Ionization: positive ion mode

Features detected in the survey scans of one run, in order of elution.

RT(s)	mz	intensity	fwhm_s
942	498.380	7.1e0	6
942	401.294	6.1e0	5
943	340.351	1.8e1	8
943	407.327	1.0e1	7
943	714.578	8.1e0	6
944	302.894	1.7e1	9
944	286.911	1.3e1	15
945	526.425	4.5e1	33
945	170.093	2.8e1	9
945	453.783	2.3e1	49
945	791.240	1.2e1	6
945	142.101	8.1e0	19
946	113.963	2.5e1	11
946	141.989	1.1e1	7
946	142.096	8.1e0	13
946	616.478	6.6e0	8
946	537.181	6.1e0	11
947	611.186	3.5e1	16
947	272.276	1.3e1	7
948	610.184	4.6e1	26
948	149.023	1.9e1	61
948	527.439	1.7e1	5
948	240.882	7.1e0	10
949	440.363	2.2e1	11
949	928.242	2.0e1	13
949	758.219	1.7e1	41
949	424.353	1.3e1	11
949	401.283	1.1e1	6
949	445.318	9.1e0	17
950	406.928	5.9e1	7
950	405.924	3.1e1	9
950	715.184	2.6e1	5
950	927.253	2.0e1	18
950	494.810	1.1e1	6
950	153.128	1.1e1	9
950	377.321	1.0e1	13
950	498.403	8.1e0	13
950	100.439	7.2e0	6
950	621.270	7.1e0	6
951	410.919	5.0e1	5
951	138.976	4.3e1	12
951	409.923	3.6e1	7
951	614.486	3.0e1	8
951	354.193	2.8e1	8
951	172.985	1.6e1	18
951	485.402	1.2e1	4
951	366.313	1.0e1	8
951	302.899	9.1e0	14
952	570.451	4.2e1	15
952	482.407	2.6e1	17
952	424.365	1.4e1	9
952	482.823	1.3e1	13
952	141.986	1.2e1	4
953	282.278	2.9e1	9
953	658.512	2.8e1	18
953	391.284	2.8e1	30
953	612.179	2.0e1	23
953	454.365	1.2e1	8
953	759.206	1.1e1	11
953	350.253	1.1e1	13
953	512.408	9.9e0	11
953	103.086	9.1e0	7
953	540.432	6.1e0	7
954	715.198	2.2e1	10
954	686.184	2.1e1	8
954	527.433	1.6e1	13
954	108.513	1.1e1	10
954	124.088	9.1e0	21
954	487.366	7.1e0	10
954	556.420	6.2e0	9
954	109.511	4.1e0	11
955	528.406	1.8e1	7
955	186.973	1.4e1	8
955	113.016	1.2e1	6
955	341.935	1.1e1	7
955	171.098	4.1e0	7
956	611.190	3.1e1	12
956	570.458	3.0e1	6
956	484.392	2.7e1	20
956	528.416	1.7e1	14
956	494.805	1.6e1	7
956	223.983	1.3e1	12
956	242.280	9.1e0	8
956	483.822	7.6e0	11
956	174.983	5.6e0	9
957	440.353	2.0e1	13
957	149.024	1.9e1	14
957	335.278	1.6e1	11
957	410.926	1.0e1	7
957	613.180	9.1e0	10
958	406.324	7.1e0	10
958	411.914	6.1e0	5
959	102.125	1.6e1	5
959	422.377	8.1e0	9
960	526.428	3.1e1	9
960	272.269	1.1e1	12
961	124.962	3.0e0	4
962	170.095	2.6e1	17
962	614.489	2.2e1	6
962	101.967	2.1e1	15
